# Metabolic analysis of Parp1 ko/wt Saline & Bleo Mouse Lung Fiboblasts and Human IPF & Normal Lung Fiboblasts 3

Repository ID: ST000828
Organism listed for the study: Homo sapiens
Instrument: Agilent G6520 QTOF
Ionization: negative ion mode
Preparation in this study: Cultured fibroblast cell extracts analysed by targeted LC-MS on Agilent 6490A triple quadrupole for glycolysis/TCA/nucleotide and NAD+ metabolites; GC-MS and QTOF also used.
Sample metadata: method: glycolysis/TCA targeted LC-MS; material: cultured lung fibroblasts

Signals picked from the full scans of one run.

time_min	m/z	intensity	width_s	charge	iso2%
9.03	193.059	1.9e3	4	-	-
9.08	176.038	1.1e4	19	1	10
9.13	265.122	1.7e3	9	1	-
9.25	121.029	5.0e3	17	-	-
9.28	220.064	1.7e3	18	-	-
9.32	271.003	5.2e3	21	1	13
9.32	187.106	2.1e3	9	-	-
9.38	124.006	1.0e5	25	1	5
9.38	190.053	4.6e3	17	-	-
9.38	286.977	3.2e3	22	-	-
9.40	249.024	4.5e3	17	-	-
9.40	187.107	2.2e3	34	-	-
9.43	292.057	2.4e3	24	-	-
9.45	313.114	1.8e3	7	-	-
9.47	308.033	1.7e3	19	-	-
9.50	178.050	2.8e3	19	-	-
9.50	181.965	2.2e3	35	-	-
9.52	249.028	2.7e3	5	-	-
9.63	166.017	3.8e3	18	-	-
9.73	118.050	5.0e4	36	-	-
9.73	74.024	7.4e3	39	-	-
9.75	302.075	2.3e3	30	-	-
9.78	286.101	3.4e3	35	-	-
9.80	241.216	1.8e3	59	-	-
9.85	180.063	2.5e3	18	-	-
9.97	313.112	1.1e4	29	1	-
9.97	109.040	5.4e3	45	1	-
9.98	205.017	3.3e3	54	-	-
10.03	329.086	6.9e3	31	-	-
10.07	220.994	2.1e3	32	-	-
10.08	145.061	6.2e5	46	1	1
10.08	127.050	5.1e4	44	-	-
10.08	227.065	2.5e3	39	-	-
10.12	128.037	1.7e4	49	-	-
10.13	203.020	8.7e3	53	1	-
10.15	129.051	1.7e3	4	-	-
10.20	256.236	2.0e3	49	-	-
10.23	218.994	4.4e3	53	-	-
10.23	983.998	2.0e3	72	-	-
10.52	261.056	3.7e3	27	-	-
10.52	328.151	1.7e3	14	-	-
10.55	218.102	4.3e3	20	1	-
10.62	217.118	2.9e3	59	-	-
10.63	247.040	1.2e4	28	1	43
10.68	154.061	6.1e4	27	1	-
10.68	203.100	2.0e3	10	-	-
10.70	202.052	2.5e4	9	-	-
10.70	201.055	7.0e3	9	-	-
10.70	216.068	6.0e3	10	-	-
10.70	115.021	3.6e3	14	-	-
10.72	221.011	3.7e4	13	1	6
10.72	298.989	1.7e4	8	1	11
10.72	148.990	4.5e3	12	-	-
10.72	293.032	4.0e3	8	-	-
10.73	309.082	2.8e3	11	1	-
10.75	236.059	4.1e3	9	-	-
10.78	131.045	7.9e3	21	1	-
10.78	113.034	1.8e3	23	-	-
10.80	187.041	5.2e4	11	1	3
10.80	186.045	1.3e4	11	-	-
10.80	214.047	5.5e3	27	-	-
10.80	114.023	1.7e3	13	-	-
10.82	1010.025	3.5e4	16	1	6
10.83	89.024	2.0e3	12	-	-
10.85	134.894	1.7e3	84	-	-
10.87	524.298	7.7e3	15	1	8
10.88	171.027	2.2e3	14	-	-
10.88	181.049	1.9e3	15	-	-
10.92	204.087	1.7e3	14	-	-
10.93	190.071	4.3e3	14	1	-
10.95	137.035	1.9e3	19	-	-
11.02	199.073	1.9e3	11	-	-
11.02	522.284	1.9e3	11	1	-
11.02	160.061	1.8e3	12	-	-
11.03	199.070	2.1e3	12	-	-
11.03	522.280	1.9e3	17	1	-
11.08	254.079	7.9e3	17	1	-
11.08	189.039	3.1e3	14	-	-
11.10	322.075	2.7e3	13	1	-
11.13	218.103	1.2e5	17	1	1
11.13	146.079	5.5e3	12	-	-
11.13	256.076	2.8e3	16	-	-
11.17	437.211	3.7e3	13	-	-
11.20	347.145	1.8e3	15	-	-
11.22	256.236	2.1e3	180	-	-
11.23	185.994	3.4e3	17	1	35
11.28	128.035	1.7e5	16	1	1
11.28	279.059	1.7e3	11	-	-
11.37	340.105	1.9e3	12	-	-
11.38	959.990	2.5e3	14	-	-
11.47	74.024	1.7e3	13	-	-
11.50	146.046	1.5e4	15	-	-
11.50	116.034	1.9e3	14	-	-
11.52	249.033	2.5e3	39	-	-
11.60	192.033	7.1e3	19	-	-
11.60	219.102	2.3e3	9	-	-
11.62	217.082	9.0e3	12	-	-
11.67	187.072	4.1e3	14	1	-
11.67	219.100	2.2e3	10	-	-
11.68	211.000	1.8e3	16	-	-
11.77	208.029	2.7e3	17	-	-
11.85	135.029	9.8e3	19	1	-
11.88	959.991	2.5e3	21	-	-
11.90	255.232	1.0e4	613	-	-
12.18	94.924	1.7e3	59	-	-
12.33	165.039	1.8e3	37	-	-
12.37	245.043	2.2e3	30	-	-
12.38	246.980	2.4e3	64	-	-
12.42	176.983	4.2e3	136	-	-
12.43	246.982	2.0e3	10	-	-
12.50	181.008	2.4e3	82	-	-
12.50	345.013	1.9e3	52	-	-
12.55	173.104	5.2e3	57	-	-
12.65	59.014	1.7e4	105	-	-
12.67	141.016	7.7e4	99	-	-
12.68	118.969	2.9e3	77	-	-
12.70	116.971	7.0e3	88	-	-
12.70	305.021	4.9e3	66	1	-
12.70	217.002	4.9e3	735	-	-
12.73	195.051	2.8e3	30	-	-
12.73	387.023	2.6e3	51	-	-
12.75	223.019	4.8e3	74	-	-
12.75	142.020	4.3e3	84	-	-
12.78	92.927	2.0e3	155	-	-
13.08	154.943	1.7e3	76	-	-
13.17	151.026	3.3e3	23	-	-
13.18	195.050	1.9e3	20	-	-
13.25	273.126	4.7e3	24	2	-
13.32	605.996	2.1e3	390	1	-
13.32	807.989	1.9e3	337	-	-
13.33	152.938	2.2e3	150	-	-
13.67	959.986	1.9e3	16	-	-
13.70	154.944	2.2e3	83	-	-
13.82	157.122	1.8e3	189	-	-
13.83	145.097	7.7e3	49	-	-
13.95	172.957	3.3e3	124	-	-
14.17	208.934	2.1e3	37	-	-
14.17	249.033	1.8e3	40	-	-
14.20	256.236	1.8e3	68	-	-
14.23	232.923	2.8e3	40	-	-
14.32	286.910	1.7e3	11	-	-
14.33	167.020	1.7e3	17	-	-
14.38	247.040	4.6e3	49	-	-
14.40	249.034	1.9e3	14	-	-
14.42	211.971	1.9e3	12	-	-
14.45	154.011	3.9e3	14	-	-
14.45	287.049	2.4e3	11	-	-
14.45	211.969	2.0e3	15	-	-
14.47	189.988	3.5e3	13	-	-
14.50	132.029	4.3e4	16	1	2
14.50	115.003	1.7e3	17	-	-
14.53	323.046	2.3e3	11	-	-
14.53	345.026	1.7e3	11	-	-
14.55	301.064	7.4e3	12	1	-
14.57	959.983	2.0e3	26	-	-
14.65	168.027	2.0e4	25	-	-
14.65	228.048	2.5e3	19	-	-
14.67	662.099	7.8e3	18	1	10
14.67	331.054	5.8e3	19	1	-
14.67	853.116	2.4e3	16	-	-
14.68	359.043	5.1e3	21	1	-
14.68	353.035	4.2e3	20	1	-
14.68	528.078	1.7e3	15	-	-
14.70	315.080	4.4e4	17	1	3
14.70	337.061	1.2e4	19	1	-
14.70	102.056	4.0e3	20	-	-
14.70	831.135	3.1e3	13	1	14
14.70	375.017	2.3e3	22	-	-
14.72	146.045	4.2e5	20	1	-
14.72	128.035	4.6e4	19	1	-
14.72	540.052	1.7e4	18	1	5
14.77	148.050	4.6e3	18	-	-
14.77	720.058	3.1e3	21	-	-
14.78	204.004	1.3e4	29	1	38
14.78	184.001	2.1e3	26	-	-
14.85	225.986	3.7e3	33	-	-
14.97	160.061	2.3e3	14	-	-
15.02	221.059	4.0e3	18	1	-
15.23	218.035	2.8e3	19	-	-
15.23	256.236	1.9e3	66	-	-
15.25	168.041	9.0e3	20	-	-
15.25	242.079	4.2e3	19	-	-
15.52	249.035	2.7e3	80	-	-
15.57	247.040	5.6e3	83	-	-
15.72	445.050	3.5e3	13	-	-
15.77	288.119	5.1e3	12	-	-
15.78	274.103	3.6e3	12	-	-
15.80	140.011	2.2e4	15	-	-
15.80	78.959	3.2e3	14	-	-
15.80	197.969	2.5e3	16	-	-
15.88	304.114	3.4e3	13	-	-
16.02	208.934	4.7e3	69	-	-
16.05	232.924	4.2e3	60	-	-
16.07	286.911	2.5e3	61	-	-
16.08	959.990	2.5e3	45	-	-
16.15	210.930	2.4e3	52	-	-
16.35	254.077	2.1e3	21	1	-
16.38	651.113	4.5e3	14	1	-
16.38	636.143	2.9e3	15	1	13
16.38	657.121	2.6e3	15	1	19
16.38	228.098	2.1e3	18	-	-
16.38	673.095	2.0e3	17	1	24
16.40	306.076	3.7e5	18	1	6
16.40	328.057	2.3e4	23	1	8
16.40	272.088	1.5e4	18	1	-
16.40	344.031	1.0e4	24	1	17
16.42	386.016	2.0e3	26	1	-
16.43	635.140	1.1e4	15	-	-
16.43	143.045	4.1e3	16	-	-
16.43	288.065	2.4e3	19	-	-
16.43	177.034	1.7e3	21	-	-
16.58	256.236	1.9e3	168	-	-
16.62	641.209	2.0e3	15	1	23
16.62	667.188	2.0e3	15	1	24
16.62	249.032	1.9e3	32	-	-
16.63	295.042	1.7e3	13	-	-
16.68	259.129	5.2e3	14	1	8
16.72	232.924	3.0e3	25	-	-
16.73	286.913	2.0e3	9	-	-
16.78	526.163	1.8e4	16	1	12
16.78	217.082	3.3e3	14	-	-
16.78	286.910	2.0e3	26	-	-
16.80	328.114	5.9e4	14	1	3
16.82	203.067	3.2e3	14	-	-
16.85	245.113	2.6e3	17	-	-
16.88	189.053	4.4e3	13	-	-
16.90	233.077	2.4e3	13	-	-
16.92	188.056	6.1e3	11	-	-
16.92	232.009	1.9e3	15	-	-
16.93	218.066	2.9e3	10	-	-
16.93	261.072	2.7e3	9	-	-
16.93	333.091	2.1e3	16	-	-
16.95	174.040	7.5e3	9	-	-
16.95	229.135	5.7e3	13	-	-
16.97	307.110	3.4e4	13	1	-
16.97	210.028	8.2e3	12	-	-
16.97	78.959	2.5e3	12	-	-
16.98	289.101	6.4e3	14	-	-
16.98	211.001	2.1e3	10	-	-
17.02	154.946	2.6e3	101	-	-
17.03	161.046	2.1e3	6	-	-
17.05	147.029	3.1e3	14	-	-
17.05	187.097	2.9e3	15	-	-
17.07	613.136	2.9e3	14	1	-
17.07	134.017	2.6e3	17	-	-
17.12	133.013	5.3e4	15	-	-
17.12	117.018	4.4e3	14	-	-
17.12	71.014	2.4e3	15	-	-
17.13	115.003	1.2e4	15	1	-
17.17	300.047	3.7e3	19	-	-
17.18	198.999	1.9e3	26	-	-
17.18	536.074	1.8e3	10	1	-
17.20	112.040	3.3e3	15	-	-
17.20	132.029	1.9e3	13	-	-
17.20	286.970	1.7e3	17	-	-
17.23	229.011	2.8e4	14	-	-
17.23	236.987	3.2e3	19	-	-
17.25	171.005	6.6e3	13	1	-
17.27	138.978	3.3e3	16	-	-
17.28	489.039	2.1e3	12	1	-
17.30	353.047	5.7e4	14	1	7
17.30	96.968	7.4e3	20	-	-
17.30	459.029	2.5e3	12	-	-
17.30	306.989	2.2e3	12	-	-
17.30	230.015	2.0e3	14	-	-
17.30	495.058	1.8e3	11	-	-
17.32	265.041	2.2e4	15	-	-
17.32	289.032	4.2e3	17	-	-
17.33	154.950	2.1e3	7	-	-
17.37	525.069	1.9e3	12	-	-
17.37	305.040	1.8e3	24	-	-
17.38	259.021	3.5e4	17	1	-
17.38	356.988	5.4e3	11	1	14
17.38	326.978	4.8e3	10	-	-
17.38	363.009	3.6e3	10	-	-
17.38	316.978	1.8e3	21	-	-
17.42	300.042	2.2e3	9	-	-
17.42	252.913	2.0e3	11	-	-
17.45	606.072	1.1e5	14	1	5
17.45	563.065	2.6e3	16	1	-
17.47	644.027	5.8e3	17	1	16
17.47	628.053	5.7e3	17	1	-
17.47	302.532	5.1e3	15	2	-
17.47	431.055	1.8e3	7	-	-
17.52	565.045	3.3e4	13	1	5
17.52	288.949	2.2e3	11	-	-
17.53	322.043	3.1e3	12	-	-
17.55	603.001	3.2e3	13	1	16
17.57	664.115	7.7e3	13	1	7
17.57	255.113	6.5e3	12	1	-
17.57	333.090	6.2e3	10	1	9
17.57	425.079	4.3e3	13	1	-
17.58	587.026	2.5e3	13	-	-
17.62	184.001	2.5e3	15	-	-
17.65	346.055	2.9e4	13	1	-
17.70	165.019	3.5e3	12	-	-
17.72	323.027	1.1e4	15	-	-
17.72	208.934	3.7e3	18	1	43
17.72	247.040	3.3e3	16	-	-
17.73	121.030	3.1e3	15	-	-
17.73	286.911	1.8e3	20	-	-
17.93	229.011	2.2e3	22	-	-
17.95	216.927	2.3e3	15	-	-
17.95	194.944	2.1e3	16	-	-
17.95	312.889	1.7e3	12	-	-
17.97	174.947	1.2e4	20	-	-
17.97	176.937	2.4e3	12	-	-
17.98	234.913	2.7e3	11	1	-
17.98	252.923	1.8e3	13	-	-
18.03	236.022	1.7e3	11	-	-
18.12	286.910	2.1e3	53	1	-
18.13	588.073	1.9e3	15	1	-
18.15	232.923	3.5e3	68	-	-
18.33	116.928	1.6e3	16	-	-
18.35	194.906	4.5e3	16	-	-
18.37	134.893	1.3e4	14	1	43
18.38	959.987	2.7e3	10	-	-
18.38	605.995	1.9e3	18	-	-
18.38	827.985	1.9e3	8	-	-
18.40	305.063	1.9e3	18	-	-
18.42	611.142	1.4e4	16	1	15
18.42	305.067	2.1e3	8	-	-
18.42	633.124	1.7e3	16	1	-
18.45	649.097	3.3e3	16	-	-
18.58	362.049	4.8e3	15	1	-
18.68	457.156	1.6e4	16	1	5
18.70	261.066	1.8e3	12	-	-
18.77	247.041	4.6e3	65	1	-
18.87	249.036	2.0e3	66	-	-
18.95	208.934	3.9e3	69	1	-
18.97	343.071	2.7e3	20	-	-
18.98	347.041	3.3e3	13	-	-
18.98	286.911	2.1e3	17	-	-
19.05	210.928	2.2e3	72	-	-
19.12	296.998	2.6e3	15	-	-
19.13	312.972	6.8e3	15	1	9
19.15	275.016	2.8e4	15	1	3
19.25	271.998	1.8e3	9	-	-
19.32	605.997	1.7e3	185	-	-
19.33	191.019	9.7e4	19	1	2
19.33	197.039	4.7e4	19	-	-
19.33	116.025	5.4e3	19	-	-
19.33	294.992	4.1e3	20	1	-
19.33	301.012	1.9e3	21	-	-
19.35	193.031	1.7e3	8	-	-
19.35	780.026	1.7e3	189	-	-
19.37	111.008	5.1e3	19	1	-
19.43	222.941	1.8e3	16	-	-
19.48	579.025	5.7e3	15	1	6
19.48	184.985	5.6e3	16	-	-
19.50	959.988	2.1e3	24	-	-
19.50	156.990	1.8e3	150	-	-
19.52	173.005	4.0e3	29	-	-
19.52	129.019	3.8e3	24	-	-
19.52	174.953	1.6e3	43	-	-
19.65	136.863	3.1e3	101	-	-
19.68	402.009	4.9e3	15	-	-
19.72	134.865	7.4e3	120	-	-
19.73	132.867	6.8e3	129	-	-
19.77	896.014	2.8e3	5	-	-
19.77	807.988	2.3e3	30	-	-
19.77	691.974	1.8e3	155	-	-
19.77	1176.233	1.8e3	44	-	-
19.78	172.830	1.8e3	65	-	-
19.83	170.832	2.3e3	32	-	-
19.88	249.034	2.0e3	46	-	-
20.02	403.995	1.7e3	17	-	-
20.03	440.949	2.9e3	12	-	-
20.07	402.993	1.3e4	16	-	-
20.08	426.020	4.1e4	16	1	4
20.08	463.976	7.7e3	17	1	11
20.08	448.002	2.2e3	16	-	-
20.08	210.924	1.9e3	10	-	-
20.08	537.908	1.8e3	18	-	-
20.10	441.038	5.2e3	16	-	-
20.17	440.130	3.0e3	19	-	-
20.53	358.017	4.5e3	16	-	-
20.53	368.998	2.6e3	17	-	-
20.55	320.061	2.0e4	16	1	4
20.55	302.051	1.3e4	15	1	4
20.55	240.051	2.9e3	18	-	-
20.55	258.919	1.7e3	48	-	-
20.58	339.992	3.2e3	15	-	-
20.58	360.969	3.1e3	18	-	-
20.62	450.876	1.8e3	19	-	-
20.63	338.987	3.7e4	17	1	-
20.63	376.943	1.1e4	18	1	12
20.83	249.036	2.2e3	92	-	-
20.88	479.971	1.9e3	18	-	-
20.90	210.927	2.9e3	65	-	-
20.92	442.015	9.3e3	16	1	-
20.93	132.936	1.9e3	191	-	-
21.33	174.954	2.0e3	101	-	-
21.35	210.927	3.3e3	63	-	-
21.35	338.993	1.8e3	22	-	-
21.40	519.932	3.7e3	16	-	-
21.40	286.910	3.2e3	105	-	-
21.43	481.975	9.7e3	18	-	-
21.45	402.008	2.1e3	18	-	-
21.52	258.920	2.5e3	73	-	-
